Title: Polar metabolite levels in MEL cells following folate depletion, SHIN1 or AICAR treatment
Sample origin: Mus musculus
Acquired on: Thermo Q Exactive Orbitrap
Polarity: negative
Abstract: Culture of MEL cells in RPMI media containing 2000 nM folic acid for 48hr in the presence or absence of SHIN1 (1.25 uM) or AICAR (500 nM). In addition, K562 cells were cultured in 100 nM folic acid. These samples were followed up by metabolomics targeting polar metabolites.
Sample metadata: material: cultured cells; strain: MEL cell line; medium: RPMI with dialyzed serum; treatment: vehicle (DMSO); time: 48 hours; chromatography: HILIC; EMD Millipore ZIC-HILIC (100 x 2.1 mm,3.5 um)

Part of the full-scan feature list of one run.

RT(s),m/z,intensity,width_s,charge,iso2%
657,76.012,2.5e5,14,-,-
657,74.025,2.1e5,14,-,-
657,244.046,1.7e5,11,-,-
657,325.005,1.3e5,9,-,-
657,519.036,7.5e4,9,-,-
658,504.959,2.1e5,11,-,-
659,134.987,7.4e5,14,-,-
659,379.032,4.8e5,34,-,-
659,458.999,3.4e5,11,-,-
659,255.232,1.3e5,9,-,-
662,207.006,7.9e5,18,-,-
662,135.043,4.9e5,16,-,-
662,118.014,3.9e5,9,-,-
662,497.054,3.2e5,16,-,-
662,239.003,2.1e5,11,-,-
664,452.982,8.4e5,14,-,-
664,493.070,5.6e5,14,-,-
664,135.411,3.2e5,11,-,-
664,422.055,2.9e5,20,-,-
666,437.005,8.9e5,16,-,-
666,103.003,8.7e5,21,-,-
666,228.984,8.0e5,18,-,-
666,145.014,7.1e5,34,-,-
666,135.047,7.0e5,11,-,-
666,285.049,6.9e5,14,-,-
666,307.047,5.8e5,25,-,-
666,374.036,5.7e5,18,-,-
666,71.014,5.1e5,11,-,-
666,244.961,5.1e5,21,-,-
666,86.001,4.5e5,16,-,-
666,423.060,4.4e5,18,-,-
666,751.962,3.2e5,11,-,-
666,96.977,2.4e5,23,-,-
666,135.058,2.3e5,16,-,-
666,74.001,2.2e5,18,-,-
666,206.934,2.1e5,18,-,-
668,516.972,8.2e5,8,2,-
668,135.015,7.0e5,16,-,-
668,78.959,5.9e5,11,-,-
668,392.903,4.0e5,14,-,-
668,545.967,3.4e5,14,-,-
668,262.972,2.6e5,14,-,-
669,506.026,1.0e5,14,-,-
669,505.956,6.8e4,11,-,-
671,135.072,8.7e5,21,-,-
671,135.018,5.2e5,16,-,-
671,518.474,1.5e5,7,-,-
673,423.046,7.9e5,21,-,-
673,402.994,4.4e5,16,-,-
673,105.757,2.7e5,34,-,-
673,74.025,2.3e5,18,-,-
673,114.019,1.8e5,16,-,-
675,289.115,6.0e5,11,-,-
675,279.052,5.6e5,48,-,-
675,103.051,3.7e5,9,-,-
675,364.082,3.7e5,11,-,-
675,175.036,3.1e5,14,-,-
675,137.036,2.2e5,9,-,-
675,713.505,1.7e5,23,-,-
675,244.970,1.1e5,30,-,-
677,319.043,2.5e5,11,-,-
677,338.072,2.4e5,11,-,-
677,113.035,8.4e4,27,-,-
680,422.998,8.0e5,18,-,-
680,113.024,3.3e5,57,-,-
680,306.046,3.1e5,9,-,-
680,334.041,3.1e5,14,-,-
680,100.985,3.0e5,11,-,-
680,742.070,1.9e5,14,-,-
680,507.102,1.8e5,10,1,-
680,309.991,1.7e5,16,-,-
680,516.957,7.0e4,7,-,-
682,373.100,2.5e5,14,-,-
682,349.054,1.6e5,21,-,-
682,121.040,1.1e5,81,-,-
682,131.035,1.1e5,9,-,-
684,157.011,8.8e5,48,-,-
684,76.970,4.6e5,53,-,-
684,310.988,4.2e5,41,-,-
684,467.044,3.3e5,11,-,-
684,306.076,2.3e5,14,-,-
684,166.054,2.0e5,16,-,-
684,154.998,1.7e5,21,-,-
684,255.232,1.7e5,200,-,-
684,189.004,1.5e5,18,-,-
684,88.040,1.4e5,16,-,-
684,164.028,9.2e4,16,-,-
684,380.015,7.2e4,14,-,-
687,350.041,9.1e5,32,-,-
687,426.030,4.5e5,16,-,-
687,161.026,4.0e5,16,-,-
687,321.027,2.8e5,23,-,-
687,84.009,2.5e5,148,-,-
687,423.061,2.5e5,11,-,-
687,243.014,2.1e5,9,-,-
687,175.025,1.8e5,9,-,-
687,229.999,1.6e5,14,-,-
687,137.036,1.3e5,9,-,-
687,655.085,1.1e5,9,-,-
687,86.025,7.3e4,9,-,-
687,500.999,6.5e4,9,-,-
689,459.000,3.4e5,30,-,-
689,134.987,3.0e5,18,-,-
689,206.030,2.6e5,16,-,-
689,96.977,2.1e5,14,-,-
689,114.056,2.1e5,178,-,-
689,365.033,2.0e5,27,-,-
689,110.024,1.1e5,126,-,-
689,400.992,1.0e5,14,-,-
689,281.248,9.6e4,21,-,-
689,94.993,9.4e4,11,-,-
689,689.006,7.8e4,14,-,-
689,194.996,7.8e4,21,-,-
689,101.004,7.7e4,9,-,-
689,85.029,6.3e4,16,-,-
691,368.976,4.2e5,14,-,-
691,402.011,2.2e5,16,-,-
691,667.023,1.9e5,14,-,-
691,363.020,1.3e5,11,-,-
691,217.994,1.1e5,9,-,-
691,116.035,1.0e5,58,-,-
691,135.015,9.6e4,11,-,-
691,129.038,7.4e4,79,-,-
693,263.021,7.8e5,16,1,-
693,245.993,4.1e5,9,-,-
693,262.025,2.0e5,14,-,-
693,280.960,1.8e5,9,-,-
693,135.072,1.6e5,14,-,-
693,140.980,1.4e5,11,-,-
693,235.045,1.4e5,16,-,-
693,135.049,1.1e5,18,-,-
693,299.052,8.1e4,21,-,-
693,371.538,7.7e4,11,-,-
696,535.083,4.9e5,16,2,-
696,149.009,2.4e5,23,-,-
696,170.009,2.2e5,18,-,-
696,125.035,1.2e5,168,-,-
696,438.994,9.2e4,14,-,-
696,550.097,8.9e4,11,-,-
696,242.030,7.1e4,7,-,-
698,239.003,5.0e5,28,-,-
698,365.017,1.8e5,23,-,-
698,435.082,1.1e5,9,-,-
698,157.123,1.1e5,382,-,-
698,130.051,1.1e5,137,-,-
698,356.387,1.1e5,9,-,-
698,219.014,1.0e5,21,-,-
698,131.035,8.5e4,110,-,-
698,342.058,7.0e4,12,-,-
698,185.020,6.3e4,39,-,-
698,201.004,6.1e4,12,-,-
698,445.004,6.0e4,9,-,-
700,164.056,2.9e5,39,-,-
700,359.073,2.5e5,16,-,-
700,306.046,1.3e5,12,-,-
700,305.062,1.1e5,9,-,-
700,238.007,1.1e5,23,-,-
700,243.062,8.6e4,14,-,-
700,213.999,6.6e4,16,-,-
700,160.029,5.9e4,16,-,-
703,168.981,8.5e5,9,-,-
703,236.041,4.9e5,28,-,-
703,330.046,4.7e5,14,1,-
703,395.027,3.9e5,16,-,-
703,392.015,3.2e5,9,-,-
703,643.118,2.4e5,14,1,-
703,452.048,2.2e5,12,-,-
703,321.054,1.7e5,12,-,-
703,388.965,1.6e5,16,-,-
703,179.019,1.4e5,21,-,-
703,128.983,1.2e5,21,-,-
703,394.031,1.2e5,12,-,-
703,407.027,1.1e5,23,-,-
703,221.030,9.4e4,12,-,-
703,349.021,9.4e4,14,-,-
703,174.988,8.7e4,9,-,-
703,135.971,8.4e4,14,-,-
703,206.988,5.9e4,9,-,-
705,552.064,3.5e5,14,1,-
705,297.036,2.8e5,14,-,-
705,379.063,1.6e5,12,-,-
705,183.004,1.5e5,12,-,-
705,205.035,1.5e5,14,-,-
705,288.083,1.3e5,16,-,-
705,404.027,1.2e5,16,-,-
705,360.047,1.0e5,9,-,-
705,551.067,9.6e4,12,-,-
705,231.062,7.7e4,14,-,-
705,544.078,7.0e4,12,-,-
705,303.083,6.8e4,12,-,-
705,234.025,6.6e4,9,-,-
705,292.067,6.6e4,39,-,-
705,412.036,6.1e4,12,-,-
707,337.041,8.9e5,16,1,-
707,425.038,5.7e5,9,1,-
707,267.035,5.1e5,16,-,-
707,279.035,3.8e5,16,-,-
707,374.997,3.4e5,9,-,-
707,378.012,3.4e5,12,-,-
707,348.057,3.2e5,14,-,-
707,144.030,3.0e5,14,-,-
707,174.004,2.8e5,14,-,-
707,316.031,2.4e5,16,-,-
707,142.014,2.2e5,18,-,-
707,135.036,2.0e5,12,-,-
707,123.056,1.5e5,14,-,-
707,275.052,1.5e5,14,-,-
707,332.062,1.3e5,16,-,-
707,102.019,1.1e5,18,-,-
707,377.015,1.1e5,18,-,-
707,187.024,1.0e5,39,-,-
707,141.067,9.2e4,14,-,-
707,159.077,8.3e4,12,-,-
707,282.993,8.0e4,28,-,-
707,247.007,7.5e4,9,-,-
707,487.950,6.2e4,12,-,-
707,343.031,6.2e4,16,-,-
707,111.056,6.1e4,16,-,-
710,390.981,5.8e5,12,1,-
710,312.007,5.2e5,14,-,-
710,188.020,4.1e5,18,-,-
710,147.030,3.0e5,21,-,-
710,303.999,2.7e5,12,-,-
710,78.959,2.6e5,14,-,-
710,126.019,1.8e5,23,-,-
710,389.985,1.6e5,9,-,-
710,100.988,1.3e5,16,-,-
710,86.025,1.1e5,16,-,-
710,243.471,1.0e5,14,-,-
710,353.053,9.9e4,12,-,-
710,426.022,9.9e4,37,-,-
710,216.014,6.9e4,9,-,-
710,400.983,6.6e4,9,-,-
710,288.072,6.5e4,28,-,-
710,233.030,6.4e4,14,-,-
712,72.993,6.7e5,14,-,-
712,162.004,5.2e5,11,-,-
712,306.015,2.4e5,11,-,-
712,465.982,2.0e5,16,-,-
712,434.038,1.6e5,16,-,-
712,363.020,1.3e5,16,-,-
712,380.543,9.1e4,14,-,-
712,88.965,9.1e4,9,-,-
712,235.026,7.2e4,12,-,-
712,234.014,6.9e4,11,-,-
712,321.007,6.6e4,11,-,-
714,128.968,6.0e5,11,1,15
714,588.075,3.7e5,14,1,-
714,144.945,3.0e5,14,-,-
714,462.082,2.4e5,18,-,-
714,334.022,2.3e5,14,1,-
714,204.979,2.2e5,11,-,-
714,232.014,2.2e5,16,-,-
714,269.014,2.0e5,21,-,-
714,301.020,1.9e5,18,-,-
714,293.955,1.8e5,9,-,-
714,338.966,1.4e5,18,-,-
714,333.057,1.1e5,18,-,-
714,282.956,1.1e5,11,-,-
714,230.537,1.0e5,14,-,-
714,322.971,8.6e4,18,-,-
714,277.996,8.3e4,9,-,-
714,186.965,7.5e4,16,-,-
714,312.942,7.4e4,11,-,-
714,245.030,7.3e4,21,-,-
714,418.959,7.3e4,9,-,-
714,340.982,6.3e4,11,-,-
717,633.129,7.1e5,14,1,-
717,306.066,5.9e5,14,2,-
717,110.970,5.4e5,14,-,-
717,200.965,4.2e5,16,-,-
717,132.995,3.9e5,14,-,-
717,376.894,3.6e5,11,1,-
717,221.938,3.5e5,11,-,-
717,290.946,3.2e5,14,-,-
717,299.915,3.0e5,11,-,-
717,138.987,2.3e5,14,-,-
717,300.913,2.0e5,11,-,-
717,202.941,1.6e5,14,-,-
717,88.991,1.5e5,14,-,-
717,226.932,1.4e5,9,-,-
717,452.082,1.3e5,11,-,-
717,200.952,1.3e5,9,-,-
717,149.954,1.2e5,9,-,-
717,277.000,1.1e5,16,-,-
717,616.151,1.0e5,14,-,-
717,293.533,1.0e5,14,-,-
717,192.961,1.0e5,16,-,-
717,131.998,9.8e4,14,-,-
717,639.137,9.4e4,11,-,-
717,88.966,8.8e4,9,-,-
717,272.088,8.8e4,25,-,-
717,304.060,8.5e4,14,-,-
717,114.984,8.0e4,14,-,-
717,338.004,7.6e4,30,-,-
717,251.004,7.5e4,21,-,-
717,178.983,7.4e4,14,-,-
717,278.015,7.1e4,21,-,-
717,225.537,6.8e4,11,-,-
717,266.981,6.1e4,11,-,-
719,269.942,4.9e5,16,-,-
719,88.004,3.7e5,108,-,-
719,76.970,3.5e5,51,-,-
719,88.991,2.5e5,9,-,-
719,271.938,1.8e5,16,-,-
719,211.971,1.7e5,16,-,-
719,323.966,1.5e5,9,-,-
719,289.995,1.4e5,9,-,-
719,272.935,1.2e5,16,-,-
719,333.046,8.0e4,16,-,-
719,309.069,7.6e4,11,-,-
719,201.051,7.2e4,11,-,-
719,313.949,6.9e4,14,-,-
719,649.095,6.7e4,11,-,-
719,401.944,6.5e4,9,-,-
719,426.894,6.2e4,9,-,-
721,287.953,7.8e5,18,-,-
721,366.927,5.3e5,18,1,12
721,348.916,3.9e5,16,1,-
721,289.948,3.4e5,18,1,-
721,198.954,2.3e5,300,-,-
721,454.074,1.4e5,18,-,-
721,365.930,1.2e5,18,-,-
721,347.920,1.2e5,16,-,-
721,314.945,1.2e5,16,-,-
721,709.114,1.1e5,12,-,-
721,98.025,8.7e4,51,-,-
721,315.047,8.5e4,21,-,-
721,392.923,7.3e4,12,-,-
721,309.046,7.1e4,35,-,-
721,308.978,6.7e4,28,-,-
721,359.073,6.3e4,9,-,-
723,247.057,2.4e5,12,-,-
723,261.072,1.7e5,16,-,-
723,376.052,1.6e5,21,-,-
723,160.025,1.4e5,12,-,-
723,275.017,1.3e5,14,-,-
723,203.019,1.0e5,12,-,-
723,594.926,9.9e4,9,-,-
723,558.038,9.1e4,9,-,-
723,349.041,8.0e4,16,-,-
723,554.123,7.5e4,9,-,-
723,258.025,6.5e4,12,-,-
723,192.015,5.9e4,12,-,-
726,116.983,5.2e5,16,-,-
726,293.051,2.6e5,18,-,-
726,217.035,2.5e5,16,-,-
726,118.942,1.8e5,12,-,-
726,303.035,8.5e4,16,-,-
726,229.046,8.1e4,14,-,-
726,296.041,6.6e4,9,-,-
726,139.015,6.2e4,9,-,-
726,141.019,6.0e4,16,-,-
728,304.982,8.8e5,12,-,-
728,246.025,6.8e5,14,-,-
728,496.987,3.1e5,16,-,-
728,98.956,2.1e5,9,-,-
728,302.966,1.6e5,9,-,-
728,138.970,1.5e5,12,-,-
728,434.025,1.4e5,12,-,-
728,174.937,1.2e5,9,-,-
728,258.974,1.2e5,14,-,-
728,602.897,9.2e4,9,-,-
728,232.046,7.7e4,12,-,-
729,518.956,1.5e5,13,1,-
730,402.995,9.1e5,12,1,3
730,347.025,6.8e5,16,1,-
730,493.945,5.1e5,12,1,-
730,336.049,4.7e5,9,-,-
730,252.959,4.6e5,14,-,-
730,90.971,4.2e5,153,-,-
730,442.016,3.4e5,16,1,-
730,111.020,2.8e5,14,-,-
730,288.987,2.6e5,9,-,-
730,392.903,2.5e5,16,-,-
730,318.046,2.3e5,18,-,-
730,526.910,2.2e5,14,1,-
730,423.022,2.1e5,12,-,-
730,520.906,1.8e5,14,-,-
730,522.940,1.6e5,14,1,-
730,343.993,1.6e5,9,-,-
730,323.028,1.5e5,14,-,-
730,494.446,1.4e5,12,2,-
730,505.431,1.0e5,8,1,-
730,436.956,9.7e4,9,-,-
730,112.040,7.0e4,159,-,-
730,253.462,6.6e4,12,-,-
733,293.997,6.0e5,23,-,-
733,96.969,5.5e5,30,-,-
733,85.029,4.6e5,12,-,-
733,191.010,4.2e5,12,-,-
733,290.967,3.7e5,19,-,-
733,407.027,3.2e5,12,1,-
733,314.015,3.1e5,19,-,-
733,217.016,2.4e5,12,-,-
733,259.021,2.1e5,19,-,-
733,74.994,1.3e5,39,-,-
733,391.032,1.2e5,12,-,-
733,346.041,1.0e5,42,-,-
733,190.949,9.9e4,21,-,-
